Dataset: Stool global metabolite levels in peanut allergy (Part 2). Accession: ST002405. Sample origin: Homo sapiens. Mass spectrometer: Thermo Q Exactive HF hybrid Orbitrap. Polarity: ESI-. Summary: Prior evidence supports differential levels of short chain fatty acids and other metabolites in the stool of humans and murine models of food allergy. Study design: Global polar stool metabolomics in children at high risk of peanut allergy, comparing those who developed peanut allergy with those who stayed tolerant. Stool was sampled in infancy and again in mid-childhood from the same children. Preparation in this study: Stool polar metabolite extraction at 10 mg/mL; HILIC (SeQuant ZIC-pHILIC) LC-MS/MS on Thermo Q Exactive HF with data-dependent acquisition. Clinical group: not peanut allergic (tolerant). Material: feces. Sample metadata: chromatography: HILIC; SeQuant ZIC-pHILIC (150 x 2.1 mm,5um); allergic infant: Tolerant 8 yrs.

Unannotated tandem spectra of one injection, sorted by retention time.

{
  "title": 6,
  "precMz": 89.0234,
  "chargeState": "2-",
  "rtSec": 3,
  "data": [[107.876,0.6],[89.023,100.0],[87.008,0.8],[86.464,0.5],[86.361,0.5],[79.112,0.5],[79.106,0.5],[79.101,0.6],[72.992,0.6],[71.013,2.3]]
}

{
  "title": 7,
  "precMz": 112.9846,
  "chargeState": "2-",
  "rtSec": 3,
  "data": [[112.985,8.1],[68.995,100.0]]
}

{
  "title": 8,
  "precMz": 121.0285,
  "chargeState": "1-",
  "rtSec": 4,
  "data": [[121.029,100.0],[108.020,1.0],[95.862,1.0],[93.033,1.3],[88.896,1.0],[86.036,1.1],[86.018,1.0],[78.899,0.9],[77.944,1.2],[71.013,1.1]]
}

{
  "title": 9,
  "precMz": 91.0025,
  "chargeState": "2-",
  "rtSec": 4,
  "data": [[107.874,8.2],[101.427,7.1],[96.222,7.8],[95.120,7.3],[93.000,76.6],[86.694,10.2],[79.390,9.3],[79.364,6.7],[79.343,7.5],[79.317,8.3],[79.303,6.8],[77.937,7.5],[75.961,8.4],[74.990,100.0],[71.199,6.5],[64.413,6.6],[59.966,8.3],[59.013,66.8]]
}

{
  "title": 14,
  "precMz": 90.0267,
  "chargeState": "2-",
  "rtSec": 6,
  "data": [[107.879,4.2],[90.027,100.0],[82.995,3.9],[82.893,3.9],[82.862,3.5],[82.716,3.4],[77.941,4.5],[75.453,3.3],[72.814,3.2],[67.692,3.3],[51.512,3.3],[50.690,3.3]]
}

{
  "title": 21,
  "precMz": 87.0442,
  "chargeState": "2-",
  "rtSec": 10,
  "data": [[99.012,1.5],[87.044,100.0],[82.492,1.5],[82.450,1.4],[82.422,1.4],[82.289,1.6],[82.204,1.8],[82.173,2.0],[78.846,1.4],[78.837,1.5],[78.792,1.5],[78.788,1.7],[78.754,1.5],[78.669,1.3],[78.616,1.6],[77.945,1.5],[75.478,1.4],[65.439,1.3]]
}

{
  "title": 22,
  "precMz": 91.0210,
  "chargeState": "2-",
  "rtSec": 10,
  "data": [[93.000,71.6],[91.021,19.5],[75.961,5.0],[74.990,100.0],[59.966,10.6],[59.013,15.8]]
}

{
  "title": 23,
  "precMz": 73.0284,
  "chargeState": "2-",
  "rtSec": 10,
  "data": [[86.368,0.5],[86.031,0.6],[83.064,0.5],[82.280,0.5],[82.251,0.7],[82.246,0.8],[78.742,0.7],[78.736,0.7],[78.705,0.7],[78.601,0.5],[78.593,0.5],[78.576,0.7],[78.572,0.6],[77.946,0.7],[73.029,100.0],[70.698,0.6]]
}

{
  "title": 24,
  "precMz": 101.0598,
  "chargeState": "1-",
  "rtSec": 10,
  "data": [[101.060,100.0],[77.945,2.0],[73.028,3.1],[60.992,7.2],[58.963,1.7],[57.033,2.9],[56.995,16.4]]
}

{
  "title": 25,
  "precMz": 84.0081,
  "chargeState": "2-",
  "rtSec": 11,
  "data": [[99.888,73.1],[98.576,63.2],[86.721,75.0],[81.216,56.3],[79.335,49.8],[79.329,100.0],[79.161,63.6],[79.154,67.5],[79.101,80.7],[77.947,98.5],[75.990,91.3],[72.853,77.4],[64.417,60.8],[57.417,57.7],[52.639,63.4]]
}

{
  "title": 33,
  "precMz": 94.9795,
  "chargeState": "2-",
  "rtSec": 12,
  "data": [[94.980,44.1],[76.969,100.0]]
}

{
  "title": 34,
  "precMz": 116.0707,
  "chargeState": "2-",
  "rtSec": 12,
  "data": [[133.596,3.0],[121.790,3.4],[116.071,100.0],[99.725,3.0],[90.583,3.3],[79.374,2.7],[79.226,2.9],[79.197,3.7],[79.155,2.8],[79.093,2.6],[78.897,2.7],[78.882,2.4],[77.831,2.7],[75.968,2.8],[75.962,2.9],[70.701,2.6],[64.419,2.7],[57.549,2.4]]
}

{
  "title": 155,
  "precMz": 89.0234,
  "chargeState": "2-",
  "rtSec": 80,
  "data": [[107.883,1.7],[96.231,1.9],[89.023,100.0],[87.008,1.7],[80.760,1.2],[78.751,1.2],[78.276,1.5],[77.946,1.3],[77.742,1.3],[71.013,2.0],[60.168,1.0],[58.939,1.3]]
}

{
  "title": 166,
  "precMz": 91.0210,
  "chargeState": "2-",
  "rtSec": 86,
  "data": [[93.000,69.2],[91.021,18.0],[75.961,4.8],[74.990,100.0],[59.966,11.5],[59.013,2.5]]
}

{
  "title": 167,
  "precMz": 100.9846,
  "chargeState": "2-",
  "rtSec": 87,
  "data": [[96.232,5.5],[89.557,5.5],[85.538,5.3],[85.497,5.8],[81.778,5.5],[81.773,6.4],[78.296,5.8],[78.261,7.9],[78.256,5.4],[78.211,5.7],[78.191,6.2],[77.946,5.8],[74.962,6.2],[74.950,6.1],[70.701,5.3],[68.971,5.1],[60.992,51.3],[56.995,100.0]]
}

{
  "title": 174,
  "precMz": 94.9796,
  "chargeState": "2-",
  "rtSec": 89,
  "data": [[94.980,42.5],[76.969,100.0]]
}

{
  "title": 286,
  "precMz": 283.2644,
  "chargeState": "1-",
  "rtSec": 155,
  "data": [[283.265,100.0]]
}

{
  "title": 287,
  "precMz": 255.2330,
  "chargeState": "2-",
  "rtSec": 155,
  "data": [[255.233,100.0],[183.677,0.5],[155.457,0.7],[133.281,0.8],[107.885,0.6],[96.235,0.5],[81.895,0.5],[78.373,0.6],[78.244,0.6],[77.949,0.5]]
}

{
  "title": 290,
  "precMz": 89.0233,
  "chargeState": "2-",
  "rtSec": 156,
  "data": [[101.151,2.3],[93.717,1.6],[93.675,2.1],[89.023,100.0],[86.367,1.6],[85.351,1.7],[78.117,2.1],[78.090,2.6],[77.987,1.5],[77.947,1.8],[74.804,1.6],[74.800,2.2],[74.795,1.6],[74.789,1.7],[74.780,2.0],[71.013,1.9],[70.701,1.8],[68.818,1.8]]
}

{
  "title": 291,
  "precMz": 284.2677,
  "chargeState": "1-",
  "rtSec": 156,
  "data": [[284.268,100.0]]
}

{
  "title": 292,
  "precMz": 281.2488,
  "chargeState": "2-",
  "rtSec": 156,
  "data": [[281.249,100.0]]
}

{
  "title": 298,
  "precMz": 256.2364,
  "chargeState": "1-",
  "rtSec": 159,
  "data": [[256.237,100.0]]
}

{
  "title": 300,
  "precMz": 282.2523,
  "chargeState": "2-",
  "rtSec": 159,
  "data": [[282.253,100.0]]
}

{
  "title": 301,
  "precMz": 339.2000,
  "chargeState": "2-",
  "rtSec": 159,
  "data": [[339.201,100.0],[197.028,2.2],[183.012,37.7],[170.004,1.0],[119.049,8.0],[79.956,2.7]]
}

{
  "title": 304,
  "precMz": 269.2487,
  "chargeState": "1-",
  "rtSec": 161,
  "data": [[269.249,100.0]]
}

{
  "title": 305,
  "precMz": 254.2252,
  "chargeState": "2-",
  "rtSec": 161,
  "data": [[254.225,100.0],[225.186,0.5],[155.778,0.5],[133.558,0.6],[107.890,0.5],[88.806,0.6],[84.817,0.7],[84.812,0.7],[84.649,0.7],[81.006,0.5]]
}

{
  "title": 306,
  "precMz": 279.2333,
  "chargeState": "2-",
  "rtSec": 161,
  "data": [[279.735,1.0],[279.233,100.0]]
}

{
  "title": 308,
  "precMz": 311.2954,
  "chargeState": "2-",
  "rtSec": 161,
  "data": [[311.296,100.0],[197.027,3.9],[183.012,74.5],[170.004,2.2],[119.049,13.5],[79.956,6.4]]
}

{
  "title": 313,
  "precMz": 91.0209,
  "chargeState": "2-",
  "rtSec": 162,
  "data": [[93.000,59.4],[91.021,16.7],[75.961,4.4],[74.990,100.0],[59.966,10.1],[59.012,2.4]]
}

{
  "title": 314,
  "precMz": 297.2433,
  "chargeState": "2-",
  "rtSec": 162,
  "data": [[297.244,100.0],[197.028,1.3],[183.012,28.4],[170.004,0.8],[119.049,5.1],[79.956,2.3]]
}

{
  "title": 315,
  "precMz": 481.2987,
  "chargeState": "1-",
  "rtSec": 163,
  "data": [[481.300,100.0],[96.959,73.1],[79.956,4.7]]
}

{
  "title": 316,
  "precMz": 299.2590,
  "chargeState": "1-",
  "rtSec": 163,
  "data": [[299.260,100.0],[185.006,1.0]]
}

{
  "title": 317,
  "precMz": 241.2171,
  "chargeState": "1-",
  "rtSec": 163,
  "data": [[241.218,100.0]]
}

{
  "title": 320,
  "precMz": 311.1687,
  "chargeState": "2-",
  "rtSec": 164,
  "data": [[311.170,100.0],[197.028,2.7],[183.012,42.4],[170.004,1.2],[119.049,7.6],[79.956,3.6]]
}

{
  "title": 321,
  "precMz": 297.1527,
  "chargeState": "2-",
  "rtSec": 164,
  "data": [[297.154,100.0],[253.254,1.0],[197.028,2.3],[183.012,44.4],[170.003,1.1],[119.049,7.3],[79.956,3.2]]
}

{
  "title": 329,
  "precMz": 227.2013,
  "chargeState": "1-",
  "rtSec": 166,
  "data": [[227.202,100.0]]
}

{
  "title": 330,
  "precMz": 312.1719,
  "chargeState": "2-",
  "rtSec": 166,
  "data": [[312.173,100.0],[198.031,1.6],[197.027,1.3],[184.015,17.5],[183.012,18.4],[120.053,2.9],[119.049,3.8],[79.956,2.8]]
}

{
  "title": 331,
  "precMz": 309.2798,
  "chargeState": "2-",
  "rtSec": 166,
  "data": [[309.281,100.0],[300.374,0.6],[96.959,5.0],[79.956,1.3]]
}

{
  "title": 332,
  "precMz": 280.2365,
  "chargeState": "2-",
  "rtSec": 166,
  "data": [[280.237,100.0],[96.959,10.3],[79.956,0.7]]
}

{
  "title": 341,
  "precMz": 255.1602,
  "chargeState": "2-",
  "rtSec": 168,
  "data": [[255.233,100.0]]
}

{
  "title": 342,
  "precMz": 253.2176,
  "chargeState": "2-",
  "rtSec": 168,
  "data": [[253.218,100.0]]
}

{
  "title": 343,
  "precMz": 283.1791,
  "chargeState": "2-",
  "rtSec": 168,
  "data": [[283.265,100.0]]
}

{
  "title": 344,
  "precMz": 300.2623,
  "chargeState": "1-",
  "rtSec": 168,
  "data": [[300.263,100.0],[96.959,2.6],[79.956,1.0]]
}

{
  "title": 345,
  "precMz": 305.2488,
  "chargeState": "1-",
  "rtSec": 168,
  "data": [[305.249,100.0],[287.238,0.6],[59.013,1.1]]
}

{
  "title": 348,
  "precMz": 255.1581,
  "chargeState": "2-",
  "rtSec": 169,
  "data": [[255.234,100.0]]
}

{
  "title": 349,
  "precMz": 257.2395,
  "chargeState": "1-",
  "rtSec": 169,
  "data": [[257.240,100.0],[83.049,3.5],[81.034,0.8]]
}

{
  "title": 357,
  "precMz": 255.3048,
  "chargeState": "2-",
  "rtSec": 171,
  "data": [[255.233,100.0]]
}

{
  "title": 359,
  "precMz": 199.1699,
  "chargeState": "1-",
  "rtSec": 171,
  "data": [[199.170,100.0]]
}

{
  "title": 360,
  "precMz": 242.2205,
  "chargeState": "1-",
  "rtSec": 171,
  "data": [[242.221,100.0]]
}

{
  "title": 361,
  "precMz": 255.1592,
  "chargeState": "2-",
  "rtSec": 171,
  "data": [[255.233,100.0]]
}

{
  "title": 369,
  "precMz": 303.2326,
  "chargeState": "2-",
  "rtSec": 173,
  "data": [[303.233,100.0],[285.223,1.8],[259.244,1.5],[259.207,2.3],[184.580,0.5],[133.945,0.5],[108.485,0.5],[96.959,5.4],[96.236,0.5],[93.384,0.5],[85.148,0.5],[85.137,0.6],[85.091,0.6],[81.461,0.6],[81.455,0.5],[79.956,1.3],[77.851,0.5],[59.013,1.8]]
}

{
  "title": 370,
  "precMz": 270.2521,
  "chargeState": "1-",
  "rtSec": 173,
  "data": [[270.252,100.0],[96.959,0.6]]
}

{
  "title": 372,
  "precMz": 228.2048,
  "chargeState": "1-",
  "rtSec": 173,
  "data": [[228.205,100.0]]
}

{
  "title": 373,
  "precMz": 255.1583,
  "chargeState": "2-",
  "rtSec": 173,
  "data": [[255.233,100.0]]
}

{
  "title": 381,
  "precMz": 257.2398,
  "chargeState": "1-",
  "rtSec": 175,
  "data": [[257.240,100.0],[145.050,0.6],[127.039,1.2],[83.049,17.8],[81.034,3.4],[59.013,0.7]]
}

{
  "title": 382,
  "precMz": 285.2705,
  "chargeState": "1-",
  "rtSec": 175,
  "data": [[285.271,100.0],[211.206,1.2],[59.013,14.8]]
}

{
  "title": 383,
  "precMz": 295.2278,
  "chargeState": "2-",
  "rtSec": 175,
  "data": [[300.379,0.6],[295.227,100.0],[277.218,13.4],[251.237,0.5],[209.027,0.8],[195.139,6.4],[171.102,4.1],[133.691,0.5],[107.885,0.5],[96.959,6.6],[86.370,0.6],[84.846,0.6],[79.956,1.8]]
}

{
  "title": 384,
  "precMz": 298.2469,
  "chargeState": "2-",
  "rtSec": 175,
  "data": [[298.246,100.0],[296.260,7.8],[268.266,0.6],[254.253,0.9],[184.015,6.9],[183.012,6.2],[120.052,1.2],[119.049,0.9],[79.956,1.0]]
}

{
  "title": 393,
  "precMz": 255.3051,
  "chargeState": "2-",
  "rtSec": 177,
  "data": [[255.234,100.0]]
}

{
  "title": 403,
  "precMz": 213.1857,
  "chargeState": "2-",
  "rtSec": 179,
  "data": [[233.648,0.7],[213.186,100.0],[184.354,1.0],[133.773,0.8],[107.890,0.9],[97.880,0.8],[97.800,0.8],[96.235,0.8],[93.272,1.2],[88.981,0.9],[86.372,0.9],[84.987,1.0],[84.980,1.0],[84.921,1.2],[81.157,0.7],[77.759,0.8],[74.424,0.7],[74.397,0.8]]
}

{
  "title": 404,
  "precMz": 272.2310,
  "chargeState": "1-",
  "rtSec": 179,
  "data": [[272.232,100.0],[107.880,0.6],[96.959,1.8],[59.013,3.8]]
}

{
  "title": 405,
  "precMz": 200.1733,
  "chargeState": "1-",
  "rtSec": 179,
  "data": [[200.174,100.0]]
}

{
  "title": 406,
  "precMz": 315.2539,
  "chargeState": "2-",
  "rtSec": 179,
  "data": [[315.255,100.0],[313.239,0.9],[300.329,0.7],[297.244,2.3],[141.127,0.6],[96.959,3.8],[95.951,1.6],[79.956,3.6]]
}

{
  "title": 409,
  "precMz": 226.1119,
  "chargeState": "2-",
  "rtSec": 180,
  "data": [[226.112,100.0],[96.959,26.4],[79.956,3.2]]
}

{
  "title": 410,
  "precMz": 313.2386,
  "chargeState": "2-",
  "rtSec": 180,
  "data": [[313.239,100.0],[295.229,4.9],[277.219,0.8],[239.238,2.4],[201.113,3.6],[185.007,3.4],[183.139,3.7],[171.102,1.6],[129.091,1.7],[99.080,1.1],[96.959,1.4]]
}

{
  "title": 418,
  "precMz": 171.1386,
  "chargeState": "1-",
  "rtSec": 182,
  "data": [[171.139,100.0],[171.105,2.7]]
}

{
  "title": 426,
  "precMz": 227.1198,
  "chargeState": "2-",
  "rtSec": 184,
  "data": [[227.121,100.0],[121.028,2.4],[96.959,17.4],[93.033,2.7],[86.060,5.2]]
}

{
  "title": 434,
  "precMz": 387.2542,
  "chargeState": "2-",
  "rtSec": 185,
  "data": [[387.255,100.0],[96.959,1.1],[69.033,0.6]]
}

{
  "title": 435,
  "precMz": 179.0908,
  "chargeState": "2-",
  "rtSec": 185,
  "data": [[79.956,100.0]]
}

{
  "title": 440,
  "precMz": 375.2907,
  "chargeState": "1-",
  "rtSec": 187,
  "data": [[375.291,100.0]]
}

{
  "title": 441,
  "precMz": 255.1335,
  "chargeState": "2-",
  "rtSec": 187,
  "data": [[255.134,100.0],[96.959,15.8]]
}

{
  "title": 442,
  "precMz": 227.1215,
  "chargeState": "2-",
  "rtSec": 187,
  "data": [[227.121,100.0],[121.029,2.6],[96.959,12.3],[93.034,3.0],[86.060,12.1],[79.956,1.3]]
}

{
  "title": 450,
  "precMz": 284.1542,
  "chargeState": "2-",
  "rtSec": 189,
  "data": [[284.155,100.0],[96.959,12.7],[95.951,2.0],[79.956,1.4]]
}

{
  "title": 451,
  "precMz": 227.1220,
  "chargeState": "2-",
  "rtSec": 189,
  "data": [[227.122,100.0],[121.029,2.4],[96.959,10.1],[93.034,2.9],[86.060,14.4],[79.956,1.0]]
}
